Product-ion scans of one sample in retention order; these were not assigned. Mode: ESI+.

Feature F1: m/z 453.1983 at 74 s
MZ: [119.050, 136.075, 137.078, 147.043, 162.076, 181.097, 195.075, 202.086, 241.080, 258.075, 272.123, 273.107, 275.103, 292.131]
y: [4, 100, 9, 6, 7, 21, 4, 5, 9, 5, 19, 9, 5, 5]

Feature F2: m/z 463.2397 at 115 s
MZ: [86.096, 120.079, 142.125, 143.118, 148.061, 169.138, 187.144, 188.147, 215.138, 216.140, 249.108, 259.086, 316.185, 344.180]
y: [6, 6, 4, 7, 41, 5, 100, 9, 16, 4, 32, 7, 4, 11]

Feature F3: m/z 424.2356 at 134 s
MZ: [119.048, 129.065, 129.101, 136.074, 137.077, 147.042, 169.132, 181.095, 197.128, 203.138, 239.114, 239.149, 240.133, 300.191]
y: [10, 5, 27, 100, 7, 9, 18, 13, 10, 4, 4, 8, 11, 10]

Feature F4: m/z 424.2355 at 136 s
MZ: [70.065, 84.079, 91.054, 119.048, 129.102, 136.074, 137.077, 147.042, 169.132, 181.096, 197.127, 239.149, 240.133, 300.189]
y: [5, 5, 6, 11, 24, 100, 8, 12, 18, 10, 7, 9, 12, 6]

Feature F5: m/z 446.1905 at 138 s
MZ: [119.048, 136.075, 137.076, 165.053, 175.084, 182.079, 183.083, 192.100, 202.085, 237.123, 247.104, 265.117, 283.126, 284.129]
y: [9, 100, 8, 10, 5, 29, 3, 34, 8, 28, 3, 4, 18, 3]

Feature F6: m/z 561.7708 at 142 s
MZ: [84.080, 129.101, 240.133, 245.075, 321.153, 338.181, 356.147, 373.170, 444.241, 472.234, 488.244, 553.259, 554.255, 561.771]
y: [61, 90, 26, 22, 21, 21, 25, 35, 22, 18, 38, 15, 16, 100]

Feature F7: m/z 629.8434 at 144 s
MZ: [84.080, 129.101, 130.104, 136.074, 147.075, 200.138, 207.112, 240.131, 315.164, 448.748, 449.249, 512.797, 513.296, 629.844]
y: [9, 100, 8, 25, 6, 24, 14, 9, 6, 11, 7, 11, 9, 40]

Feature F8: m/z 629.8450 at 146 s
MZ: [84.081, 129.101, 136.073, 147.113, 169.097, 200.136, 207.111, 235.110, 240.131, 244.163, 245.170, 448.750, 512.799, 629.845]
y: [6, 100, 24, 9, 10, 20, 12, 7, 7, 20, 10, 14, 14, 46]

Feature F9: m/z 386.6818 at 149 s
MZ: [119.048, 123.043, 136.074, 157.096, 165.053, 182.079, 185.093, 209.101, 227.112, 228.114, 244.138, 245.141, 379.206, 380.208]
y: [8, 8, 74, 10, 20, 10, 10, 12, 100, 11, 65, 8, 31, 7]

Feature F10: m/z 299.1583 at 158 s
MZ: [70.064, 84.043, 103.053, 112.085, 115.085, 120.079, 121.082, 140.080, 157.106, 166.084, 185.101, 228.100, 245.126, 287.148]
y: [6, 4, 18, 8, 3, 100, 9, 4, 7, 4, 4, 5, 4, 17]

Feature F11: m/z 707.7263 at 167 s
MZ: [226.117, 245.075, 262.102, 355.160, 519.312, 549.644, 549.979, 550.312, 582.667, 583.000, 646.885, 647.386, 658.705, 707.726]
y: [42, 44, 79, 52, 40, 63, 66, 35, 39, 44, 100, 74, 32, 43]

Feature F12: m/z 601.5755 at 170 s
MZ: [84.081, 110.071, 129.102, 130.105, 136.076, 157.097, 216.134, 217.135, 226.155, 231.124, 266.162, 310.177, 407.230, 601.576]
y: [9, 6, 100, 8, 6, 9, 19, 7, 36, 6, 7, 11, 15, 6]

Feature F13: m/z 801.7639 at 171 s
MZ: [129.102, 157.097, 216.135, 226.155, 227.158, 228.135, 292.129, 310.177, 407.229, 408.234, 423.223, 471.293, 741.406, 801.764]
y: [57, 7, 27, 48, 6, 7, 9, 13, 32, 8, 7, 15, 7, 100]

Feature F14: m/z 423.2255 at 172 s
MZ: [91.054, 119.049, 132.102, 136.076, 137.079, 147.044, 181.097, 197.129, 202.086, 242.151, 243.135, 258.077, 275.104, 292.130]
y: [3, 6, 7, 100, 10, 7, 24, 9, 5, 18, 11, 4, 3, 4]

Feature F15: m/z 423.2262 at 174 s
MZ: [91.054, 119.049, 132.102, 136.076, 137.079, 147.044, 181.098, 182.101, 197.129, 202.087, 242.151, 243.136, 258.077, 292.130]
y: [3, 5, 7, 100, 10, 7, 23, 2, 9, 5, 18, 10, 4, 3]

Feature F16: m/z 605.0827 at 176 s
MZ: [84.081, 110.072, 129.103, 130.105, 136.076, 157.098, 216.136, 217.136, 226.156, 231.126, 266.164, 310.178, 315.205, 407.232]
y: [8, 7, 100, 8, 6, 7, 20, 7, 35, 7, 8, 9, 5, 14]

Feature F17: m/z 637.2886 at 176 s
MZ: [70.066, 157.098, 169.098, 185.093, 189.088, 217.084, 253.120, 288.122, 312.122, 332.163, 350.174, 351.177, 421.212, 637.288]
y: [5, 16, 6, 33, 11, 40, 26, 15, 6, 6, 100, 21, 15, 6]

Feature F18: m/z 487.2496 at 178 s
MZ: [84.081, 119.050, 129.103, 136.077, 137.080, 147.045, 181.099, 182.083, 226.121, 240.137, 292.132, 293.118, 390.171, 407.197]
y: [7, 9, 45, 100, 10, 10, 14, 7, 12, 8, 13, 7, 12, 12]

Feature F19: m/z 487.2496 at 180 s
MZ: [84.081, 119.050, 129.103, 136.077, 137.080, 147.045, 181.099, 182.083, 226.121, 226.158, 240.137, 292.133, 390.171, 407.198]
y: [7, 9, 44, 100, 10, 11, 14, 7, 11, 6, 8, 12, 11, 11]

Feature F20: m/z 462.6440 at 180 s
MZ: [70.066, 84.082, 86.097, 115.088, 129.103, 132.103, 136.077, 193.136, 225.174, 253.169, 254.171, 270.196, 340.191, 400.308]
y: [13, 31, 18, 14, 100, 12, 34, 12, 12, 73, 11, 25, 22, 25]

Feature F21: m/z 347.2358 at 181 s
MZ: [70.066, 84.046, 84.082, 86.097, 115.088, 129.104, 136.077, 138.129, 185.106, 193.136, 225.174, 253.170, 254.172, 270.196]
y: [18, 15, 49, 26, 12, 100, 42, 10, 15, 10, 23, 82, 11, 24]

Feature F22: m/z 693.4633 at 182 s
MZ: [129.103, 198.126, 226.121, 242.153, 243.138, 253.169, 260.165, 340.192, 357.219, 358.222, 506.352, 515.357, 515.860, 693.464]
y: [17, 13, 36, 12, 15, 12, 16, 16, 71, 13, 10, 14, 10, 100]

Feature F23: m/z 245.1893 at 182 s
MZ: [72.082, 86.098, 87.101, 120.083, 146.119, 147.120, 211.041, 239.042]
y: [71, 94, 4, 7, 100, 5, 3, 4]

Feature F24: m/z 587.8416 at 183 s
MZ: [86.098, 102.056, 110.073, 226.122, 231.128, 244.097, 355.168, 422.271, 431.937, 488.810, 519.324, 549.656, 549.990, 550.324]
y: [62, 44, 51, 82, 69, 43, 88, 43, 52, 47, 100, 96, 92, 51]

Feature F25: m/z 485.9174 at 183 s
MZ: [84.082, 86.097, 110.072, 129.104, 130.052, 130.107, 136.078, 147.078, 165.057, 182.084, 216.138, 226.159, 231.128, 240.138]
y: [19, 6, 7, 100, 15, 7, 35, 14, 11, 13, 9, 16, 7, 9]

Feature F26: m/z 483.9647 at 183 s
MZ: [84.082, 86.098, 129.104, 130.052, 130.107, 136.078, 147.078, 165.057, 169.100, 182.084, 216.138, 226.158, 240.139, 439.754]
y: [18, 8, 100, 21, 7, 31, 19, 10, 7, 12, 7, 12, 11, 7]

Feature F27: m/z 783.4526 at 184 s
MZ: [244.096, 246.149, 355.167, 519.324, 549.655, 549.990, 582.679, 646.900, 647.401, 739.751, 740.084, 777.443, 777.778, 783.453]
y: [27, 26, 31, 27, 42, 39, 27, 66, 44, 33, 29, 27, 27, 100]

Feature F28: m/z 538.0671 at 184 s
MZ: [70.066, 84.045, 86.098, 110.073, 116.072, 129.104, 162.079, 183.152, 226.122, 231.128, 251.159, 488.809, 491.327, 519.324]
y: [41, 58, 60, 89, 97, 83, 52, 48, 87, 91, 44, 44, 43, 100]

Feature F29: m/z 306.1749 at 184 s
MZ: [70.067, 84.046, 103.056, 112.089, 120.083, 121.086, 140.084, 157.111, 180.106, 185.107, 228.106, 245.133, 287.156, 304.183]
y: [4, 4, 15, 7, 100, 8, 4, 7, 5, 4, 4, 4, 19, 3]

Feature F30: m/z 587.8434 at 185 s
MZ: [86.098, 102.057, 110.073, 226.123, 231.129, 355.169, 422.272, 431.938, 488.811, 491.330, 519.326, 549.658, 549.991, 550.326]
y: [63, 48, 50, 77, 66, 87, 45, 44, 44, 45, 100, 91, 88, 52]

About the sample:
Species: Mus musculus
Acquired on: impact
Run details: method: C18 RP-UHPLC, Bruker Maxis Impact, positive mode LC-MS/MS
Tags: GNPS, Metabolomics, mus musculus
